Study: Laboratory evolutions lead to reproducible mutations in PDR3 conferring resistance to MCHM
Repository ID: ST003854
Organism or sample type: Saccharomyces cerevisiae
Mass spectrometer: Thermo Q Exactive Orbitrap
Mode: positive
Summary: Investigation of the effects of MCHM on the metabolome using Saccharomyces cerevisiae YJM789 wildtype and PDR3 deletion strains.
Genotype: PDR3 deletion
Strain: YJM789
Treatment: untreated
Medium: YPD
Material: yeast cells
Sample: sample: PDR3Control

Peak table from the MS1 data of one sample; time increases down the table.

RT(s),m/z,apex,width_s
178,117.028,4.6e5,10
178,168.484,4.3e5,19
178,248.148,3.7e5,20
178,523.232,3.0e5,3
178,314.159,3.0e5,3
178,683.822,2.9e5,3
178,163.991,2.8e5,18
178,197.013,2.7e5,10
178,316.156,2.6e5,8
178,209.775,2.5e5,3
178,163.491,2.2e5,9
178,261.037,2.0e5,9
178,265.112,1.7e5,9
179,558.750,1.8e6,4
179,347.156,1.3e6,3
179,472.228,7.7e5,3
179,287.889,5.8e5,11
179,377.660,5.7e5,4
179,514.742,5.6e5,4
179,288.635,4.9e5,3
179,390.809,4.2e5,4
179,429.720,3.5e5,3
179,282.911,3.0e5,21
179,299.913,2.6e5,18
179,130.098,2.4e5,18
179,276.897,2.4e5,8
179,199.976,2.0e5,9
179,97.077,2.0e5,17
179,188.458,2.0e5,10
179,522.734,1.8e5,3
179,242.983,1.6e5,9
179,332.332,1.2e5,6
180,110.024,1.6e6,14
180,495.580,1.1e6,4
180,365.180,1.0e6,4
180,330.670,5.7e5,3
180,118.526,4.2e5,10
180,296.140,3.7e5,4
180,110.027,3.4e5,10
180,193.930,3.3e5,19
180,199.996,2.8e5,19
180,209.946,2.6e5,18
180,343.170,2.5e5,3
180,206.477,2.5e5,18
180,473.715,2.1e5,3
180,234.957,2.1e6,23
180,544.747,1.8e6,4
180,607.775,1.3e6,4
180,459.712,1.1e6,4
180,234.948,9.3e5,22
180,423.702,5.7e5,4
180,381.474,5.5e5,3
180,394.681,4.0e5,3
180,423.492,3.9e5,3
180,568.940,3.5e5,3
180,474.700,2.7e5,5
180,295.115,2.3e5,4
180,189.598,2.0e5,4
180,200.974,2.0e5,7
180,178.562,1.8e5,8
180,268.176,1.6e5,9
180,145.170,1.4e5,6
180,217.105,1.3e5,6
181,330.775,4.4e5,6
181,295.151,3.1e5,4
181,454.665,2.7e5,3
181,234.132,2.5e5,20
181,546.239,2.1e5,6
181,156.976,1.5e5,6
181,380.887,1.3e5,5
181,311.147,1.3e5,5
181,61.034,1.3e5,7
182,138.495,1.7e6,23
182,500.912,1.6e6,4
182,275.974,5.5e5,14
182,199.009,2.7e5,18
182,147.971,2.1e5,9
182,153.011,2.1e5,22
182,243.027,1.9e5,8
182,130.159,1.6e5,16
182,103.132,1.4e5,8
182,189.980,1.3e5,5
183,549.247,1.1e6,4
183,256.645,1.0e6,4
183,276.481,2.1e5,3
183,260.996,1.7e5,7
183,306.192,1.6e5,9
183,95.061,1.3e5,6
183,134.082,1.1e5,4
184,405.728,1.7e6,4
184,254.817,5.7e5,3
184,130.509,2.5e5,11
184,380.337,1.8e5,8
184,260.002,1.7e5,7
184,256.176,1.4e5,7
184,251.960,1.3e5,5
184,112.022,2.7e5,6
184,102.031,1.7e5,5
184,151.097,1.4e5,7
185,395.855,1.1e6,4
185,73.532,6.9e5,5
185,134.032,2.6e5,5
186,491.547,1.4e6,3
186,236.957,1.2e6,6
186,410.522,9.6e5,4
186,501.578,8.5e5,4
186,238.953,5.4e5,4
186,213.135,5.1e5,4
186,139.496,4.2e5,5
186,184.018,3.8e5,6
186,236.948,3.4e5,5
186,154.501,2.6e5,5
187,91.007,2.2e6,4
187,140.996,2.1e6,5
187,115.964,2.0e6,5
187,100.511,1.9e6,5
187,132.032,1.8e6,5
187,198.018,1.7e6,5
187,157.989,1.6e6,4
187,69.994,1.3e6,5
187,183.010,1.3e6,5
187,134.530,1.2e6,5
187,98.014,1.2e6,3
187,182.023,1.1e6,5
187,113.519,1.1e6,4
187,91.009,1.1e6,5
187,92.504,1.0e6,5
187,207.018,9.3e5,5
187,142.991,7.4e5,5
187,152.047,7.4e5,5
187,117.960,7.4e5,4
187,199.015,7.1e5,4
187,227.010,7.1e5,4
187,70.992,6.6e5,4
187,145.955,6.4e5,4
187,200.013,5.9e5,5
187,92.007,5.5e5,4
187,143.981,5.4e5,5
187,277.974,5.3e5,6
187,98.962,5.0e5,5
187,230.005,4.6e5,5
187,144.957,4.6e5,4
187,262.153,4.4e5,4
187,302.921,4.1e5,5
187,187.981,4.1e5,3
187,203.992,4.0e5,6
187,209.013,3.7e5,4
187,207.477,3.7e5,5
187,108.518,3.7e5,4
187,289.889,3.3e5,4
187,92.005,2.9e5,5
187,306.892,2.9e5,5
187,266.968,2.8e5,3
187,331.914,2.6e5,3
187,279.970,2.3e5,5
187,215.984,2.3e5,3
187,100.957,2.3e5,4
187,314.944,2.1e5,3
187,185.008,2.0e5,3
187,101.509,1.6e5,5
187,126.055,1.5e5,8
187,145.035,1.3e5,10
188,153.994,1.8e6,6
188,89.009,1.7e6,6
188,257.465,1.2e6,4
188,121.024,1.1e6,4
188,130.035,5.8e5,6
188,97.969,4.7e5,24
188,110.009,4.6e5,3
188,153.501,4.5e5,21
188,119.025,4.5e5,5
188,385.693,4.4e5,3
188,112.967,3.6e5,6
188,332.911,3.5e5,4
188,120.528,3.0e5,4
188,120.524,3.0e5,3
188,61.048,1.7e5,42
188,68.496,1.5e5,4
188,152.995,2.4e6,22
188,68.994,2.2e6,10
188,169.978,2.1e6,65
188,110.024,2.0e6,8
188,99.014,1.7e6,22
188,328.916,1.6e6,7
188,108.016,1.6e6,10
188,138.996,1.6e6,22
188,98.014,1.5e6,4
188,97.515,1.4e6,7
188,77.999,9.4e5,9
188,243.018,6.1e5,22
188,110.026,6.0e5,22
188,172.957,6.0e5,22
188,175.492,4.9e5,9
188,140.962,4.9e5,5
188,264.967,4.8e5,23
188,180.022,4.3e5,9
188,157.006,4.1e5,12
188,160.965,3.6e5,22
188,265.195,3.5e5,6
188,252.121,3.5e5,3
188,139.963,3.3e5,9
188,137.988,3.2e5,11
188,159.969,3.1e5,21
188,327.919,3.0e5,4
188,223.015,2.4e5,4
188,125.530,2.3e5,10
188,251.192,2.3e5,6
188,298.965,2.1e5,3
188,247.944,2.0e5,17
188,233.960,2.0e5,3
188,305.994,1.8e5,11
188,111.009,1.7e5,4
188,239.149,1.6e5,22
189,152.036,1.9e6,4
189,170.041,1.6e6,4
189,115.558,1.5e6,4
189,110.009,1.3e6,3
189,95.546,1.3e6,4
189,296.966,1.2e6,4
189,74.531,1.0e6,4
189,147.072,9.2e5,5
189,74.033,8.7e5,4
189,141.051,8.7e5,5
189,82.014,8.1e5,4
189,104.547,7.8e5,4
189,53.019,7.3e5,4
189,103.051,7.2e5,5
189,122.521,7.1e5,4
189,169.046,6.1e5,5
189,83.537,6.1e5,3
189,92.041,6.0e5,4
189,165.068,5.8e5,5
189,203.007,5.1e5,5
189,255.939,5.1e5,3
189,74.034,4.7e5,5
189,194.060,3.8e5,3
189,222.017,3.5e5,21
189,137.526,3.3e5,4
189,195.020,3.3e5,5
189,211.068,3.0e5,4
189,108.023,2.6e5,12
189,172.039,2.5e5,3
189,200.974,2.2e5,5
189,196.787,2.0e5,6
189,262.173,1.8e5,18
190,415.854,1.3e6,3
190,555.595,1.3e6,3
190,186.957,9.3e5,64
190,115.059,8.6e5,4
190,104.049,5.2e5,4
190,111.969,3.8e5,20
190,304.892,3.8e5,9
190,414.214,2.8e5,4
190,174.954,2.2e5,16
190,159.025,2.0e5,10
190,176.972,1.9e5,14
190,234.178,1.8e5,16
190,65.020,1.8e5,18
190,306.191,1.7e5,4
190,380.337,1.7e5,6
191,227.983,1.1e6,67
191,99.010,7.3e5,23
191,124.043,6.6e5,6
191,110.038,3.3e5,27
191,409.890,2.3e5,6
191,294.677,1.9e5,6
192,156.593,1.5e6,4
192,190.112,1.3e6,4
192,88.510,1.2e6,13
192,249.458,6.5e5,4
192,192.124,5.9e5,6
192,393.913,5.5e5,2
192,408.543,5.1e5,3
192,235.640,4.6e5,3
192,524.882,4.5e5,3
192,114.518,4.0e5,10
192,237.020,3.7e5,18
192,151.950,3.6e5,3
192,154.967,2.7e5,14
192,196.994,2.5e5,30
192,549.246,1.9e5,3
192,194.975,2.2e6,4
192,102.510,2.1e6,4
192,116.015,1.8e6,4
192,103.508,1.4e6,4
192,146.981,1.2e6,30
192,251.167,9.1e5,6
192,93.505,8.6e5,5
192,104.508,7.9e5,5
192,94.503,5.9e5,4
192,149.953,5.8e5,4
192,215.803,5.2e5,4
192,167.780,4.6e5,5
192,95.502,4.2e5,4
192,209.986,3.9e5,4
192,162.985,3.8e5,3
192,317.507,3.6e5,6
192,120.081,1.8e5,5
192,276.181,1.8e5,18
192,110.072,1.5e5,5
193,130.522,1.1e6,18
193,223.161,5.6e5,5
193,149.110,4.6e5,4
193,143.091,4.6e5,6
193,119.014,3.9e5,9
193,258.187,3.9e5,4
193,266.166,3.2e5,5
193,168.445,3.1e5,3
193,247.658,3.0e5,3
194,199.132,1.7e6,5
194,208.653,1.6e6,5
194,194.650,1.2e6,6
194,280.812,9.5e5,4
194,139.438,3.2e5,5
194,257.179,3.2e5,6
194,230.168,2.4e5,5
194,139.982,1.6e5,15
195,279.165,1.2e6,5
195,430.684,8.0e5,3
195,122.542,5.4e5,6
195,173.117,5.1e5,7
195,222.656,4.6e5,6
195,191.023,4.6e5,14
195,418.243,4.1e5,3
195,490.580,3.1e5,6
195,189.980,3.0e5,14
195,277.656,3.0e5,5
195,158.453,2.5e5,6
195,273.174,2.1e5,5
195,134.077,2.0e5,3
195,340.834,2.0e5,4
196,103.032,2.1e6,8
196,130.509,1.9e6,18
196,70.013,1.9e6,3
196,430.434,1.0e6,4
196,123.546,8.1e5,8
196,169.991,7.8e5,5
196,79.019,7.7e5,6
196,154.486,7.7e5,8
196,573.576,7.6e5,3
196,106.029,7.1e5,7
196,218.975,6.2e5,42
196,151.039,5.2e5,9
196,56.966,5.1e5,9
196,226.146,5.0e5,7
196,125.535,4.5e5,8
196,103.035,4.3e5,9
196,453.233,4.0e5,4
196,113.518,3.3e5,28
196,457.237,3.0e5,5
196,106.992,2.9e5,7
196,177.958,2.9e5,14
196,148.019,2.9e5,10
196,576.909,2.9e5,3
196,144.066,2.7e5,49
196,176.084,2.5e5,8
196,112.535,2.4e5,7
196,193.492,2.3e5,21
196,91.525,1.9e5,6
196,112.538,1.6e5,6
196,112.039,2.4e6,8
196,312.943,2.2e6,7
196,145.515,2.2e6,16
196,123.046,2.2e6,7
196,185.024,2.1e6,6
196,255.944,1.9e6,6
196,155.505,1.8e6,6
196,171.006,1.6e6,8
196,91.028,1.4e6,7
196,271.917,1.3e6,7
196,146.500,1.1e6,5
196,260.002,1.1e6,30
196,84.960,1.0e6,7
196,227.046,1.0e6,10
196,143.997,9.5e5,7
196,151.023,9.4e5,16
196,83.518,9.0e5,8
196,143.061,8.8e5,8
196,336.155,8.4e5,4
196,190.505,7.8e5,6
196,192.999,7.6e5,6
196,113.534,7.4e5,9
196,166.028,7.0e5,18
196,167.515,7.0e5,6
196,92.523,6.9e5,6
196,248.995,6.6e5,23
196,157.029,6.3e5,7
196,237.176,6.3e5,6
196,144.992,6.0e5,12
196,414.551,6.0e5,3
196,104.533,5.9e5,9
196,288.920,5.9e5,9
196,178.997,5.9e5,5
196,168.011,5.6e5,8
196,240.162,5.3e5,9
196,112.036,5.1e5,9
196,154.005,5.0e5,6
196,273.955,4.9e5,5
196,82.020,4.7e5,8
196,100.033,4.5e5,9
